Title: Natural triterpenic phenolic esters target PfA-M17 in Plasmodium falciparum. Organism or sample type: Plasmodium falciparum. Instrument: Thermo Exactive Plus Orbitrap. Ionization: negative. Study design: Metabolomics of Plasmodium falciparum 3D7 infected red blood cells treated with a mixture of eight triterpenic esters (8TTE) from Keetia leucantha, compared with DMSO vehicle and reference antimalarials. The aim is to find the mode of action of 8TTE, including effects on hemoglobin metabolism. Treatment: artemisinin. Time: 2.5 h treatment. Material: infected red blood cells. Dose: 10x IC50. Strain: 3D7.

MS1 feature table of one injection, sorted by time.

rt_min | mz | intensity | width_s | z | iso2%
19.62 | 357.190 | 6.1e5 | 5 | - | -
19.62 | 523.373 | 5.2e5 | 5 | - | -
19.62 | 605.415 | 4.5e5 | 3 | - | -
19.62 | 293.223 | 4.3e5 | 8 | - | -
19.63 | 581.415 | 2.0e6 | 4 | 1 | -
19.63 | 509.358 | 1.9e6 | 6 | 1 | -
19.63 | 577.420 | 1.8e6 | 4 | 1 | -
19.63 | 565.420 | 1.3e6 | 5 | 1 | -
19.63 | 579.472 | 6.9e5 | 7 | - | -
19.63 | 276.196 | 6.1e5 | 5 | - | -
19.63 | 567.472 | 5.0e5 | 5 | - | -
19.64 | 386.254 | 1.6e6 | 19 | - | -
19.64 | 424.305 | 1.2e6 | 5 | - | -
19.64 | 430.299 | 7.6e5 | 6 | - | -
19.64 | 553.421 | 7.3e5 | 5 | - | -
19.64 | 283.203 | 5.0e5 | 10 | - | -
19.65 | 607.504 | 4.2e6 | 6 | 1 | -
19.65 | 338.233 | 1.6e6 | 52 | 1 | -
19.65 | 354.236 | 5.4e5 | 5 | - | -
19.65 | 542.477 | 5.3e5 | 7 | - | -
19.65 | 417.332 | 4.7e5 | 3 | - | -
19.66 | 597.519 | 2.7e6 | 6 | 1 | -
19.66 | 662.582 | 1.4e6 | 4 | 1 | -
19.66 | 304.168 | 8.3e5 | 8 | - | -
19.66 | 696.587 | 7.8e5 | 6 | 1 | -
19.66 | 350.280 | 7.2e5 | 6 | - | -
19.67 | 595.504 | 3.4e6 | 5 | 1 | -
19.67 | 626.545 | 2.8e6 | 5 | 1 | -
19.67 | 440.336 | 2.2e6 | 4 | 1 | -
19.67 | 611.535 | 1.5e6 | 5 | 1 | -
19.67 | 290.175 | 1.2e6 | 7 | - | -
19.67 | 510.226 | 1.1e6 | 4 | 1 | -
19.67 | 664.561 | 1.0e6 | 4 | 1 | -
19.67 | 373.225 | 9.8e5 | 4 | - | -
19.67 | 452.337 | 9.5e5 | 4 | - | -
19.67 | 692.556 | 7.6e5 | 6 | 1 | -
19.67 | 342.236 | 6.9e5 | 6 | - | -
19.67 | 408.308 | 6.8e5 | 7 | - | -
19.67 | 704.556 | 6.7e5 | 6 | - | -
19.67 | 640.525 | 5.5e5 | 4 | - | -
19.67 | 637.533 | 5.2e5 | 4 | - | -
19.67 | 473.347 | 4.3e5 | 3 | - | -
19.68 | 431.333 | 1.2e6 | 6 | - | -
19.68 | 555.472 | 9.8e5 | 6 | - | -
19.68 | 680.592 | 8.3e5 | 5 | 1 | -
19.68 | 593.524 | 8.2e5 | 5 | 1 | -
19.68 | 585.519 | 7.5e5 | 4 | - | -
19.68 | 485.431 | 6.2e5 | 6 | - | -
19.68 | 649.550 | 6.1e5 | 4 | - | -
19.68 | 678.577 | 5.9e5 | 4 | - | -
19.68 | 573.483 | 5.5e5 | 5 | - | -
19.68 | 553.457 | 5.2e5 | 6 | - | -
19.68 | 651.530 | 4.8e5 | 4 | - | -
19.68 | 675.599 | 4.6e5 | 4 | - | -
19.68 | 318.206 | 4.5e5 | 7 | - | -
19.69 | 432.329 | 2.5e6 | 6 | 1 | -
19.69 | 386.326 | 9.0e5 | 5 | - | -
19.69 | 402.338 | 8.6e5 | 6 | - | -
19.69 | 676.488 | 5.3e5 | 6 | - | -
19.69 | 576.509 | 4.5e5 | 3 | - | -
19.69 | 636.566 | 4.5e5 | 3 | - | -
19.69 | 362.281 | 9.6e5 | 8 | - | -
19.69 | 577.493 | 8.6e5 | 4 | - | -
19.69 | 642.541 | 4.7e5 | 4 | - | -
19.69 | 664.489 | 4.6e5 | 8 | - | -
19.70 | 627.530 | 2.5e6 | 4 | 1 | -
19.70 | 439.352 | 2.0e6 | 11 | 1 | -
19.70 | 640.561 | 1.6e6 | 4 | 1 | -
19.70 | 328.248 | 1.5e6 | 6 | 1 | -
19.70 | 326.297 | 1.5e6 | 4 | 1 | -
19.70 | 357.311 | 1.3e6 | 6 | 1 | -
19.70 | 421.270 | 1.3e6 | 7 | 1 | -
19.70 | 403.272 | 1.0e6 | 5 | - | -
19.70 | 336.194 | 7.9e5 | 5 | - | -
19.70 | 326.317 | 7.1e5 | 5 | - | -
19.70 | 329.207 | 5.9e5 | 6 | - | -
19.70 | 694.572 | 5.0e5 | 7 | - | -
19.70 | 695.530 | 4.6e5 | 2 | - | -
19.70 | 682.499 | 4.2e5 | 3 | - | -
19.71 | 373.269 | 3.1e6 | 6 | 1 | -
19.71 | 349.225 | 2.8e6 | 4 | - | -
19.71 | 339.228 | 2.4e6 | 6 | 1 | -
19.71 | 311.233 | 1.9e6 | 16 | 1 | -
19.71 | 285.217 | 1.5e6 | 17 | - | -
19.71 | 342.263 | 1.3e6 | 6 | - | -
19.71 | 389.316 | 1.2e6 | 4 | - | -
19.71 | 375.249 | 1.1e6 | 8 | - | -
19.71 | 351.222 | 1.0e6 | 3 | - | -
19.71 | 352.267 | 9.0e5 | 6 | - | -
19.71 | 480.343 | 8.1e5 | 8 | - | -
19.71 | 343.223 | 6.3e5 | 5 | - | -
19.71 | 581.524 | 5.6e5 | 3 | - | -
19.71 | 321.194 | 5.5e5 | 6 | - | -
19.71 | 424.353 | 4.5e5 | 4 | - | -
19.71 | 471.360 | 4.4e5 | 3 | - | -
19.72 | 369.274 | 3.9e6 | 19 | - | -
19.72 | 314.233 | 2.0e6 | 6 | 1 | -
19.72 | 265.180 | 5.8e5 | 5 | - | -
19.72 | 290.188 | 5.2e5 | 3 | - | -
19.72 | 396.238 | 4.8e5 | 48 | - | -
19.73 | 608.535 | 1.8e6 | 4 | 1 | 23
19.74 | 313.249 | 3.3e6 | 7 | 1 | -
19.75 | 281.223 | 4.5e6 | 5 | 1 | -
19.75 | 317.199 | 2.8e6 | 5 | 1 | 36
19.75 | 557.488 | 2.4e6 | 5 | 1 | -
19.75 | 373.233 | 1.4e6 | 6 | 1 | -
19.75 | 485.395 | 1.2e6 | 3 | 1 | -
19.75 | 544.431 | 9.9e5 | 4 | 1 | -
19.75 | 540.400 | 6.7e5 | 7 | - | -
19.76 | 440.320 | 2.7e6 | 13 | - | -
19.76 | 365.243 | 1.9e6 | 16 | 1 | -
19.76 | 514.421 | 1.6e6 | 4 | 1 | -
19.76 | 499.374 | 1.2e6 | 5 | 1 | -
19.76 | 530.416 | 1.2e6 | 5 | 1 | -
19.76 | 598.442 | 1.1e6 | 5 | 1 | -
19.76 | 365.280 | 1.0e6 | 6 | - | -
19.76 | 582.447 | 9.8e5 | 11 | 1 | -
19.76 | 401.256 | 9.3e5 | 6 | - | -
19.76 | 370.278 | 8.4e5 | 17 | - | -
19.76 | 508.374 | 8.2e5 | 5 | - | -
19.76 | 386.273 | 8.1e5 | 20 | - | -
19.76 | 542.416 | 7.6e5 | 4 | - | -
19.76 | 324.253 | 7.1e5 | 17 | - | -
19.76 | 546.411 | 5.5e5 | 3 | - | -
19.76 | 544.395 | 5.0e5 | 3 | - | -
19.77 | 265.191 | 3.4e6 | 6 | 1 | -
19.77 | 525.389 | 3.1e6 | 5 | 1 | -
19.77 | 291.196 | 2.0e6 | 5 | - | -
19.77 | 511.374 | 1.4e6 | 6 | 1 | -
19.77 | 459.343 | 1.3e6 | 5 | 1 | -
19.77 | 596.463 | 1.2e6 | 4 | 1 | -
19.77 | 556.431 | 9.5e5 | 4 | 1 | -
19.77 | 529.384 | 9.2e5 | 6 | 1 | -
19.77 | 584.463 | 9.0e5 | 5 | 1 | -
19.77 | 389.301 | 7.5e5 | 5 | - | -
19.77 | 497.395 | 6.3e5 | 6 | - | -
19.77 | 516.400 | 6.0e5 | 5 | - | -
19.77 | 554.415 | 5.1e5 | 4 | - | -
19.77 | 338.269 | 4.9e5 | 6 | - | -
19.77 | 566.452 | 4.7e5 | 6 | - | -
19.77 | 510.390 | 4.7e5 | 6 | - | -
19.77 | 527.405 | 4.7e5 | 4 | - | -
19.78 | 336.200 | 4.2e6 | 5 | - | -
19.78 | 531.400 | 3.1e6 | 4 | 1 | -
19.78 | 335.204 | 2.0e6 | 5 | - | -
19.78 | 477.353 | 8.2e5 | 5 | - | -
19.78 | 586.478 | 6.6e5 | 4 | - | -
19.78 | 570.447 | 5.7e5 | 5 | - | -
19.78 | 528.400 | 5.4e5 | 5 | - | -
19.78 | 527.368 | 5.3e5 | 12 | - | -
19.79 | 501.390 | 2.6e6 | 4 | 1 | -
19.79 | 600.458 | 8.7e5 | 6 | 1 | -
19.79 | 568.431 | 7.5e5 | 6 | - | -
19.79 | 279.243 | 7.4e5 | 4 | - | -
19.79 | 539.405 | 5.8e5 | 6 | - | -
19.80 | 483.379 | 4.3e6 | 4 | 1 | -
19.80 | 487.410 | 2.4e6 | 3 | 1 | -
19.80 | 515.405 | 1.9e6 | 5 | 1 | -
19.80 | 624.530 | 7.8e5 | 4 | 1 | -
19.80 | 337.212 | 6.9e5 | 7 | - | -
19.81 | 341.196 | 3.0e6 | 4 | 1 | -
19.81 | 345.238 | 2.4e6 | 5 | 1 | -
19.81 | 369.311 | 1.4e6 | 10 | 1 | -
19.81 | 661.550 | 8.2e5 | 4 | - | -
19.81 | 451.353 | 8.0e5 | 6 | - | -
19.82 | 337.249 | 4.1e6 | 6 | 1 | -
19.82 | 256.227 | 2.9e6 | 5 | 1 | -
19.82 | 336.253 | 1.7e6 | 8 | 1 | 50
19.82 | 567.436 | 1.1e6 | 6 | 1 | -
19.82 | 564.436 | 1.0e6 | 4 | 1 | -
19.82 | 561.389 | 8.3e5 | 5 | - | -
19.82 | 292.204 | 7.5e5 | 4 | - | -
19.82 | 364.248 | 7.0e5 | 19 | - | -
19.82 | 250.152 | 6.8e5 | 4 | - | -
19.82 | 318.170 | 6.1e5 | 5 | - | -
19.82 | 407.267 | 4.8e5 | 5 | - | -
19.83 | 370.214 | 4.2e6 | 4 | 1 | 35
19.83 | 334.238 | 3.4e6 | 5 | 1 | -
19.83 | 422.290 | 1.6e6 | 5 | 1 | -
19.83 | 553.421 | 1.5e6 | 5 | 1 | -
19.83 | 306.183 | 9.2e5 | 5 | - | -
19.83 | 539.441 | 8.3e5 | 3 | - | -
19.83 | 577.420 | 8.0e5 | 5 | - | -
19.83 | 503.405 | 5.2e5 | 8 | - | -
19.83 | 279.207 | 4.6e6 | 7 | 1 | -
19.83 | 397.305 | 3.6e6 | 6 | 1 | -
19.83 | 283.191 | 1.8e6 | 5 | 1 | -
19.83 | 388.231 | 1.3e6 | 5 | - | -
19.83 | 325.201 | 1.0e6 | 6 | - | -
19.83 | 489.368 | 9.9e5 | 4 | 1 | -
19.83 | 387.235 | 5.4e5 | 5 | - | -
19.83 | 591.436 | 4.3e5 | 4 | - | -
19.83 | 620.461 | 4.3e5 | 6 | - | -
19.84 | 352.248 | 3.8e6 | 10 | 1 | -
19.84 | 405.251 | 1.6e6 | 7 | 1 | 32
19.84 | 652.489 | 1.3e6 | 5 | 1 | -
19.84 | 583.431 | 1.3e6 | 6 | 1 | -
19.84 | 535.410 | 7.5e5 | 5 | 1 | -
19.84 | 562.420 | 4.8e5 | 6 | - | -
19.85 | 262.180 | 1.8e6 | 5 | 1 | -
19.85 | 308.222 | 1.6e6 | 10 | 1 | -
19.85 | 619.467 | 1.1e6 | 5 | 1 | -
19.85 | 650.473 | 9.4e5 | 6 | 1 | -
19.85 | 555.436 | 7.5e5 | 4 | - | -
19.85 | 439.280 | 6.4e5 | 45 | - | -
19.85 | 650.509 | 4.8e5 | 5 | - | -
19.85 | 340.259 | 4.2e5 | 6 | - | -
19.86 | 636.494 | 9.1e5 | 6 | - | -
19.86 | 331.215 | 5.4e5 | 10 | - | -
19.86 | 638.510 | 4.9e5 | 6 | - | -
19.86 | 308.199 | 4.4e5 | 4 | - | -
19.87 | 634.478 | 3.1e6 | 4 | 1 | -
19.87 | 388.269 | 1.3e6 | 6 | 1 | -
19.87 | 321.217 | 8.2e5 | 10 | - | -
19.87 | 346.201 | 5.8e5 | 5 | - | -
19.88 | 256.191 | 3.7e6 | 6 | 1 | -
19.88 | 379.259 | 1.3e6 | 19 | - | -
19.88 | 403.272 | 9.1e5 | 9 | - | -
19.88 | 372.230 | 7.7e5 | 7 | - | -
19.88 | 546.426 | 7.2e5 | 4 | - | -
19.88 | 622.478 | 6.4e5 | 7 | - | -
19.88 | 438.304 | 4.6e5 | 20 | - | -
19.89 | 252.196 | 4.7e6 | 8 | 1 | -
19.89 | 320.222 | 2.6e6 | 6 | 1 | -
19.89 | 427.316 | 2.6e6 | 9 | 1 | -
19.89 | 277.144 | 2.5e6 | 5 | 1 | -
19.89 | 383.327 | 1.5e6 | 5 | 1 | -
19.89 | 578.415 | 7.6e5 | 6 | - | -
19.90 | 332.186 | 1.5e6 | 4 | 1 | -
19.90 | 470.395 | 4.9e5 | 7 | - | -
19.91 | 385.306 | 1.8e6 | 8 | 1 | -
19.91 | 318.206 | 1.4e6 | 6 | 1 | -
19.91 | 474.390 | 1.2e6 | 6 | 1 | -
19.91 | 385.225 | 4.3e5 | 7 | - | -
19.92 | 306.207 | 2.8e6 | 5 | 1 | -
19.92 | 378.227 | 1.8e6 | 6 | 1 | -
19.92 | 295.238 | 1.7e6 | 10 | - | -
19.92 | 450.346 | 7.1e5 | 6 | - | -
19.92 | 307.202 | 6.5e5 | 6 | - | -
19.92 | 424.342 | 5.0e5 | 11 | - | -
19.93 | 386.290 | 3.0e6 | 4 | 1 | -
19.93 | 415.316 | 2.8e6 | 15 | 1 | -
19.93 | 392.243 | 2.6e6 | 4 | 1 | -
19.93 | 332.222 | 1.7e6 | 5 | 1 | -
19.93 | 343.238 | 1.2e6 | 4 | - | -
19.93 | 356.280 | 1.1e6 | 7 | 1 | -
19.94 | 484.374 | 1.4e6 | 6 | 1 | -
19.95 | 373.262 | 1.0e6 | 4 | - | -
19.95 | 357.311 | 8.9e5 | 8 | - | -
19.95 | 293.175 | 5.6e5 | 6 | - | -
19.95 | 460.330 | 5.2e5 | 4 | - | -
19.96 | 297.217 | 3.6e6 | 9 | 1 | -
19.96 | 319.215 | 2.6e6 | 4 | - | -
19.96 | 399.249 | 1.6e6 | 5 | 1 | -
19.96 | 370.222 | 1.1e6 | 6 | 1 | -
19.96 | 359.210 | 9.2e5 | 5 | - | -
19.96 | 321.212 | 8.7e5 | 4 | - | -
19.96 | 263.164 | 6.4e5 | 5 | - | -
19.96 | 390.259 | 5.3e5 | 10 | - | -
19.97 | 257.165 | 3.9e6 | 5 | 1 | -
19.97 | 408.274 | 2.4e6 | 5 | 1 | -
19.97 | 441.296 | 1.9e6 | 13 | 1 | -
19.97 | 348.217 | 1.2e6 | 9 | 1 | -
19.97 | 385.342 | 5.0e5 | 10 | - | -
19.98 | 254.212 | 1.7e6 | 6 | 1 | -
19.98 | 273.226 | 7.4e5 | 5 | - | -
19.98 | 402.264 | 4.9e5 | 6 | - | -
19.99 | 299.189 | 2.4e6 | 6 | 1 | 30
19.99 | 527.432 | 1.9e6 | 4 | 1 | -
19.99 | 333.194 | 1.9e6 | 5 | 1 | 31
19.99 | 490.364 | 1.1e6 | 6 | 1 | -
19.99 | 387.249 | 5.1e5 | 8 | - | -
19.99 | 308.199 | 4.7e5 | 6 | - | -
19.99 | 426.297 | 4.5e5 | 15 | - | -
19.99 | 689.556 | 4.3e5 | 3 | - | -
19.99 | 546.426 | 4.3e5 | 4 | - | -
20.00 | 524.369 | 6.8e5 | 6 | - | -
20.01 | 411.358 | 2.9e6 | 6 | 1 | -
20.01 | 302.233 | 2.0e6 | 6 | 1 | -
20.01 | 289.212 | 7.6e5 | 6 | - | -
20.02 | 385.270 | 3.7e6 | 10 | - | -
20.02 | 425.337 | 2.9e6 | 6 | 1 | -
20.02 | 548.442 | 1.2e6 | 4 | 1 | -
20.02 | 635.546 | 8.1e5 | 4 | - | -
20.02 | 441.368 | 7.8e5 | 6 | - | -
20.02 | 451.280 | 7.1e5 | 43 | - | -
20.02 | 669.552 | 4.8e5 | 3 | - | -
20.02 | 736.181 | 4.7e5 | 10 | - | -
20.03 | 582.447 | 1.0e6 | 4 | 1 | -
20.03 | 447.334 | 8.1e5 | 6 | - | -
20.03 | 496.411 | 6.7e5 | 7 | - | -
20.03 | 346.239 | 5.6e5 | 4 | - | -
20.03 | 250.144 | 4.8e5 | 10 | - | -
20.03 | 424.269 | 4.4e5 | 32 | - | -
20.03 | 523.410 | 4.2e5 | 20 | - | -
20.04 | 354.264 | 2.8e6 | 6 | - | -
20.04 | 252.160 | 1.8e6 | 5 | 1 | -
20.04 | 378.264 | 1.4e6 | 5 | 1 | -
20.04 | 550.457 | 9.7e5 | 3 | - | -
20.04 | 326.247 | 5.9e5 | 3 | - | -
20.04 | 652.489 | 5.6e5 | 5 | - | -
20.04 | 492.379 | 5.6e5 | 4 | - | -
20.04 | 437.264 | 5.5e5 | 6 | - | -
20.04 | 417.275 | 5.0e5 | 33 | - | -
20.04 | 313.165 | 4.9e5 | 3 | - | -
20.04 | 407.327 | 4.4e5 | 19 | - | -
20.04 | 448.305 | 4.3e5 | 3 | - | -
20.05 | 301.204 | 3.1e6 | 4 | 1 | 34
20.05 | 403.236 | 1.5e6 | 7 | 1 | 32
20.05 | 584.463 | 8.6e5 | 4 | 1 | -
20.05 | 407.254 | 8.5e5 | 7 | - | -
20.05 | 498.288 | 7.9e5 | 4 | - | -
20.05 | 671.567 | 5.8e5 | 4 | - | -
20.05 | 569.452 | 4.9e5 | 4 | - | -
20.06 | 347.233 | 1.3e6 | 10 | 1 | -
20.06 | 333.230 | 1.1e6 | 13 | - | -
20.06 | 375.249 | 7.2e5 | 7 | - | -
20.06 | 495.342 | 6.2e5 | 7 | - | -
20.07 | 335.269 | 2.6e6 | 6 | 1 | -
20.07 | 304.167 | 1.8e6 | 4 | - | -
20.07 | 297.254 | 1.2e6 | 15 | - | -
20.07 | 345.238 | 1.1e6 | 6 | - | -
20.07 | 526.384 | 1.0e6 | 6 | 1 | -
20.07 | 371.246 | 8.9e5 | 6 | 1 | 42
20.07 | 265.180 | 6.6e5 | 5 | - | -
20.07 | 306.165 | 5.9e5 | 4 | - | -
20.07 | 351.205 | 5.4e5 | 4 | - | -
20.08 | 320.199 | 2.1e6 | 10 | 1 | 31
20.08 | 449.301 | 1.5e6 | 20 | 1 | -
20.08 | 389.264 | 9.1e5 | 16 | - | -
20.08 | 493.327 | 7.6e5 | 8 | - | -
20.08 | 346.196 | 4.4e5 | 4 | - | -
20.09 | 264.196 | 3.2e6 | 9 | 1 | -
20.09 | 465.368 | 1.9e6 | 5 | 1 | -
20.09 | 344.199 | 1.2e6 | 4 | - | -
20.09 | 258.197 | 1.0e6 | 5 | - | -
20.09 | 430.279 | 5.5e5 | 15 | - | -
20.09 | 331.215 | 4.8e5 | 4 | - | -
20.09 | 377.293 | 4.4e5 | 11 | - | -
20.09 | 377.256 | 4.4e5 | 7 | - | -
20.10 | 453.332 | 1.5e6 | 11 | 1 | -
20.10 | 351.300 | 4.5e5 | 4 | - | -
20.11 | 401.337 | 4.3e6 | 12 | 1 | -
20.11 | 358.259 | 3.2e6 | 7 | 1 | -
20.11 | 288.217 | 1.7e6 | 7 | - | -
20.11 | 372.285 | 1.6e6 | 6 | 1 | -
20.11 | 358.270 | 1.2e6 | 5 | - | -
20.12 | 479.384 | 2.1e6 | 7 | 1 | -
20.12 | 298.238 | 5.9e5 | 8 | - | -
20.12 | 433.269 | 4.8e5 | 11 | - | -
20.12 | 464.320 | 4.5e5 | 5 | - | -
20.12 | 370.260 | 3.4e6 | 10 | 1 | 35
20.12 | 365.280 | 3.3e6 | 8 | 1 | -
20.12 | 334.285 | 2.6e6 | 7 | 1 | -
20.12 | 592.431 | 6.7e5 | 6 | - | -
20.12 | 431.290 | 5.7e5 | 8 | - | -
20.12 | 439.272 | 5.1e5 | 5 | - | -
20.12 | 337.225 | 4.2e5 | 4 | - | -
20.13 | 361.270 | 3.0e6 | 4 | 1 | -
20.13 | 401.256 | 2.4e6 | 6 | 1 | 32
20.13 | 461.301 | 1.3e6 | 6 | 1 | -
20.13 | 301.249 | 6.5e5 | 5 | - | -
20.15 | 292.191 | 4.4e6 | 5 | 1 | -
20.15 | 511.373 | 7.0e5 | 12 | - | -
20.15 | 526.457 | 6.9e5 | 29 | - | -
20.16 | 386.290 | 7.6e5 | 6 | - | -
20.16 | 265.191 | 7.5e5 | 4 | - | -
20.16 | 261.196 | 6.2e5 | 5 | - | -
20.16 | 297.206 | 4.7e5 | 4 | - | -
20.17 | 372.330 | 1.8e6 | 4 | - | -
20.17 | 465.295 | 1.3e6 | 11 | 1 | -
20.17 | 373.233 | 1.2e6 | 8 | - | -
20.17 | 346.238 | 1.2e6 | 5 | - | -
20.17 | 433.344 | 8.8e5 | 4 | - | -
20.17 | 430.327 | 6.7e5 | 6 | - | -
20.17 | 350.280 | 6.6e5 | 7 | - | -
20.17 | 320.306 | 5.3e5 | 7 | - | -
20.18 | 371.290 | 4.0e6 | 12 | 1 | -
20.18 | 262.180 | 2.9e6 | 4 | 1 | -
20.18 | 296.222 | 2.2e6 | 7 | 1 | -
20.18 | 554.525 | 1.9e6 | 6 | 1 | -
20.18 | 448.305 | 1.8e6 | 4 | 1 | -
20.18 | 453.296 | 1.7e6 | 6 | 1 | -
20.18 | 338.269 | 1.6e6 | 10 | 1 | -
20.18 | 313.212 | 1.4e6 | 9 | 1 | -
20.18 | 484.374 | 1.2e6 | 5 | 1 | -
20.18 | 391.272 | 1.1e6 | 6 | - | -
20.18 | 654.541 | 9.5e5 | 4 | 1 | -
20.18 | 391.259 | 7.2e5 | 29 | - | -
20.18 | 251.176 | 7.1e5 | 4 | - | -
20.18 | 454.352 | 6.8e5 | 4 | - | -
20.18 | 469.436 | 6.8e5 | 11 | - | -
20.18 | 567.436 | 6.1e5 | 6 | - | -
20.18 | 311.270 | 6.0e5 | 5 | - | -
20.18 | 312.181 | 5.9e5 | 34 | - | -
20.18 | 307.202 | 5.6e5 | 6 | - | -
20.18 | 460.330 | 5.5e5 | 5 | - | -
20.18 | 400.233 | 5.2e5 | 6 | - | -
20.18 | 447.285 | 4.9e5 | 23 | - | -
20.18 | 268.227 | 4.7e5 | 5 | - | -
